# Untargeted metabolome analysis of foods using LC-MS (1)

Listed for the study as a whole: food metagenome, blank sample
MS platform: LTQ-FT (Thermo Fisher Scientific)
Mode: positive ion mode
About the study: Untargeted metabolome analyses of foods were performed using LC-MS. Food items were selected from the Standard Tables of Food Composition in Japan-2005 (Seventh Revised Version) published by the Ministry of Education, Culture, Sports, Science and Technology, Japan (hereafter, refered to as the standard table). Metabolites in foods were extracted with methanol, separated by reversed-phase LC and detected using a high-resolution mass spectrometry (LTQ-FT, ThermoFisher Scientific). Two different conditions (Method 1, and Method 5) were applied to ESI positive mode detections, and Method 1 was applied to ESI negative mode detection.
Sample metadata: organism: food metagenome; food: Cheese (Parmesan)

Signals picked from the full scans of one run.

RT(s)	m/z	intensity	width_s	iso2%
2891	1015.668	7.0e5	12	-
2891	846.067	5.6e5	54	-
2891	839.159	5.6e5	66	-
2891	1190.782	4.9e5	15	-
2891	394.596	4.8e5	13	-
2891	516.229	3.3e5	50	-
2893	690.544	1.2e6	12	-
2893	613.819	1.2e6	17	-
2893	1142.879	1.1e6	15	-
2893	1052.933	9.6e5	18	-
2893	1142.625	9.5e5	15	-
2893	748.083	8.9e5	13	-
2893	560.319	8.1e5	116	-
2893	1443.072	8.1e5	15	-
2893	789.187	8.0e5	18	-
2893	1448.153	7.5e5	18	-
2893	1191.029	7.4e5	15	-
2893	1305.563	7.1e5	18	-
2893	1162.064	6.3e5	8	-
2893	898.036	5.8e5	8	-
2893	920.710	5.3e5	13	-
2893	1010.252	5.2e5	12	-
2893	483.070	5.1e5	54	-
2893	965.270	4.2e5	15	-
2893	502.217	3.9e5	15	-
2893	559.448	3.9e5	124	-
2894	560.940	1.4e6	12	-
2894	1053.112	1.4e6	21	-
2894	561.065	1.4e6	10	-
2894	1234.181	1.4e6	8	-
2894	1282.447	1.3e6	8	-
2894	373.977	1.3e6	8	-
2894	1282.305	1.1e6	8	-
2894	517.715	1.1e6	116	-
2894	1158.308	1.0e6	8	-
2894	374.060	1.0e6	8	-
2894	1447.903	1.0e6	29	-
2894	901.520	9.6e5	18	-
2894	897.635	9.3e5	12	-
2894	1158.423	8.9e5	18	-
2894	1443.359	8.8e5	9	-
2894	1053.478	8.4e5	20	-
2894	1158.221	8.3e5	43	-
2894	299.246	8.2e5	12	-
2894	560.960	8.0e5	8	-
2894	373.894	7.8e5	10	-
2894	1158.120	7.8e5	42	-
2894	552.427	7.8e5	40	-
2894	897.835	7.7e5	10	-
2894	1233.926	7.5e5	12	-
2894	560.814	7.5e5	12	-
2894	448.853	7.1e5	12	-
2894	561.085	6.6e5	10	-
2894	448.953	5.8e5	10	-
2894	1443.215	5.7e5	13	-
2894	897.433	5.5e5	13	-
2894	1058.585	4.6e5	17	-
2894	1097.161	4.5e5	12	-
2894	539.591	3.3e5	18	-
2896	901.118	1.5e6	12	-
2896	561.193	1.2e6	90	-
2896	1262.565	1.2e6	9	-
2896	614.737	1.1e6	121	-
2896	1262.689	1.1e6	17	-
2896	1106.619	1.1e6	18	-
2896	1447.651	1.1e6	20	-
2896	1286.805	9.9e5	23	-
2896	613.826	9.4e5	16	-
2896	299.313	8.9e5	12	-
2896	1282.014	8.8e5	12	-
2896	1410.203	8.8e5	7	-
2896	1263.316	8.8e5	12	-
2896	1282.159	8.4e5	7	-
2896	1053.203	8.3e5	24	-
2896	1121.320	8.2e5	12	-
2896	1120.606	8.2e5	118	-
2896	858.822	8.0e5	17	-
2896	747.085	7.9e5	121	-
2896	1106.371	7.9e5	13	-
2896	987.541	6.8e5	12	-
2896	374.144	6.6e5	8	-
2896	1233.806	6.5e5	8	-
2896	552.442	6.4e5	16	-
2896	563.832	6.4e5	65	-
2896	847.063	5.9e5	64	-
2896	448.966	5.8e5	10	-
2896	460.367	5.7e5	31	-
2896	299.180	5.6e5	10	-
2896	966.116	5.5e5	59	-
2896	299.380	5.1e5	9	-
2896	1122.244	5.1e5	12	-
2896	448.866	5.0e5	8	-
2896	901.718	4.9e5	17	-
2896	1281.877	4.7e5	12	-
2896	424.957	4.6e5	24	-
2896	1348.910	4.5e5	64	-
2896	1343.872	4.3e5	62	-
2896	560.756	3.9e5	89	-
2896	519.584	3.8e5	45	-
2896	359.733	3.6e5	21	-
2896	1282.734	3.6e5	9	-
2896	480.169	3.4e5	33	-
2896	359.730	3.4e5	16	-
2896	481.776	3.2e5	52	-
2898	964.821	1.2e6	65	-
2898	962.240	1.2e6	64	-
2898	1447.774	1.1e6	28	-
2898	612.644	9.8e5	121	-
2898	1494.849	9.4e5	15	-
2898	789.171	8.4e5	50	-
2898	1124.107	7.9e5	70	-
2898	1475.495	7.6e5	13	-
2898	748.929	7.6e5	8	-
2898	1475.160	7.4e5	12	-
2898	1287.732	6.8e5	12	-
2898	675.747	6.7e5	115	-
2898	1381.019	6.3e5	53	-
2898	1270.906	6.3e5	10	-
2898	1122.495	6.2e5	12	-
2898	1271.239	6.0e5	10	-
2898	1143.815	5.8e5	14	-
2898	1270.461	5.7e5	13	-
2898	518.461	5.6e5	115	-
2898	897.270	5.2e5	12	-
2898	613.689	4.9e5	126	-
2898	674.480	4.5e5	91	-
2898	482.099	4.3e5	93	-
2898	1131.016	3.7e5	7	-
2898	520.336	3.6e5	34	-
2898	480.811	2.7e5	47	-
2899	562.949	1.2e6	119	-
2899	519.209	1.0e6	110	-
2899	967.414	1.0e6	112	-
2899	750.201	9.9e5	108	-
2899	900.918	9.5e5	12	-
2899	677.018	9.2e5	112	-
2899	1040.108	8.9e5	7	-
2899	959.674	8.3e5	118	-
2899	1234.054	7.9e5	15	-
2899	673.218	7.5e5	45	-
2899	1143.918	6.7e5	11	-
2899	885.696	6.7e5	10	-
2899	394.601	6.6e5	48	-
2899	481.132	6.4e5	121	-
2899	1158.723	6.3e5	18	-
2899	518.835	5.5e5	122	-
2899	671.960	5.2e5	41	-
2899	1144.219	5.0e5	11	-
2899	615.790	5.0e5	50	-
2899	965.351	4.9e5	13	-
2899	498.301	4.8e5	9	-
2899	840.139	4.4e5	37	-
2899	518.088	4.0e5	65	-
2901	780.176	1.1e6	12	-
2901	516.971	1.1e6	64	-
2901	782.171	1.0e6	11	-
2901	889.862	9.8e5	8	-
2901	562.070	9.8e5	67	-
2901	1270.681	9.7e5	12	-
2901	1040.017	9.6e5	10	-
2901	1271.020	8.0e5	16	-
2901	1207.164	7.6e5	12	-
2901	1143.717	7.5e5	11	-
2901	833.455	7.1e5	10	-
2901	748.640	7.0e5	124	-
2901	1207.038	6.8e5	18	-
2901	610.564	6.6e5	74	-
2901	1474.825	6.5e5	12	-
2901	1429.513	6.2e5	9	-
2901	858.487	6.0e5	16	-
2901	1256.685	5.6e5	10	-
2901	483.720	5.3e5	64	-
2901	520.713	5.2e5	62	-
2901	1429.891	5.1e5	6	-
2901	845.073	5.0e5	54	-
2901	480.489	5.0e5	44	-
2901	1104.824	4.7e5	16	-
2901	1040.202	4.6e5	11	-
2901	578.408	4.5e5	17	-
2901	1459.521	4.2e5	6	-
2901	482.422	4.2e5	35	-
2901	751.768	4.0e5	36	-
2901	564.717	3.5e5	56	-
2903	843.093	1.3e6	121	-
2903	1053.386	9.8e5	32	-
2903	1158.323	9.2e5	38	-
2903	1042.561	8.9e5	10	-
2903	1234.972	8.3e5	6	-
2903	562.509	4.1e5	44	-
2904	690.534	1.2e6	19	-
2904	613.810	1.1e6	19	-
2904	1158.923	6.5e5	31	-
2904	1144.018	6.4e5	8	-
2904	424.949	6.2e5	33	-
2904	1168.525	5.1e5	12	-
2904	826.371	4.7e5	20	-
2904	826.728	4.6e5	14	-
2904	479.848	4.5e5	68	-
2904	966.132	4.3e5	16	-
2904	502.209	4.2e5	16	-
